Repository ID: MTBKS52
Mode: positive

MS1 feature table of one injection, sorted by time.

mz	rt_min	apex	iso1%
569.661	17.92	1.5e1	-
147.973	17.93	8.7e1	-
276.903	17.93	3.6e1	-
109.018	17.93	2.8e1	-
136.464	17.93	2.1e1	-
408.793	17.94	8.5e1	-
172.000	17.94	8.2e1	-
138.996	17.94	2.9e1	-
125.962	17.94	2.1e1	-
148.972	17.94	1.5e1	-
146.985	17.94	4.5e1	-
144.989	17.97	5.1e1	-
122.962	17.97	1.1e1	-
185.968	17.98	8.1e1	-
275.902	17.98	5.7e1	-
223.917	17.98	4.1e1	-
115.985	17.98	1.8e1	-
336.859	17.99	3.3e1	-
451.810	17.99	2.7e1	-
133.973	17.99	2.6e1	-
117.937	17.99	1.9e1	-
139.971	18.00	8.9e1	-
114.970	18.00	8.5e1	-
125.473	18.00	3.0e1	-
350.882	18.00	2.5e1	-
134.474	18.00	2.3e1	-
638.669	18.02	1.1e1	-
293.856	18.03	8.1e1	-
236.945	18.03	2.5e1	-
145.932	18.04	3.4e1	-
140.957	18.04	3.1e1	-
174.456	18.04	1.4e1	-
156.972	18.05	3.4e1	-
414.749	18.05	5.7e1	-
149.957	18.06	4.3e1	-
100.511	18.06	3.1e1	-
109.021	18.06	1.4e1	-
527.703	18.06	1.4e1	-
141.009	18.07	1.5e1	-
241.403	18.07	1.1e1	-
159.974	18.08	9.2e1	-
131.936	18.09	3.6e1	-
153.951	18.09	2.5e1	-
490.734	18.09	2.2e1	-
509.730	18.09	2.1e1	-
531.634	18.09	6.1e0	-
336.877	18.10	2.8e1	-
156.978	18.10	3.3e1	-
275.897	18.10	3.2e1	-
398.765	18.12	2.2e1	-
129.960	18.12	1.0e1	-
137.982	18.12	1.0e1	-
156.009	18.13	1.2e1	-
556.676	18.13	8.5e0	-
338.849	18.14	5.6e1	-
117.959	18.15	2.2e1	-
149.954	18.15	2.1e1	-
125.469	18.15	1.3e1	-
122.968	18.15	8.1e0	-
310.846	18.16	3.5e1	-
352.887	18.16	1.3e1	-
236.951	18.17	2.0e1	-
144.986	18.18	2.2e1	-
156.956	18.18	8.1e0	-
293.857	18.19	4.9e1	-
131.930	18.19	1.6e1	-
140.956	18.19	1.6e1	-
103.962	18.19	1.0e1	-
193.932	18.21	1.0e2	-
310.860	18.21	3.6e1	-
427.775	18.21	9.1e0	-
111.974	18.21	5.6e1	-
139.967	18.21	4.5e1	-
385.830	18.21	1.9e1	-
108.964	18.21	1.1e1	-
253.841	18.22	5.3e0	-
182.984	18.23	6.4e1	-
105.952	18.24	9.0e0	-
304.882	18.25	1.5e1	-
115.967	18.26	2.8e1	-
408.796	18.26	2.8e1	-
129.961	18.26	8.1e0	-
186.964	18.27	6.3e1	-
114.071	18.27	6.1e0	-
163.957	18.27	6.7e0	-
300.873	18.27	6.1e0	-
103.950	18.27	4.1e0	-
361.803	18.28	6.1e0	-
296.846	18.28	4.1e0	-
193.928	18.29	6.8e1	-
287.898	18.29	2.5e1	-
149.053	18.29	4.1e0	-
159.971	18.30	5.1e1	-
126.964	18.30	1.2e1	-
247.860	18.31	4.1e0	-
100.510	18.32	1.0e1	-
186.963	18.32	5.7e1	11
140.965	18.32	1.5e1	-
318.798	18.34	1.0e1	-
114.972	18.35	3.1e1	-
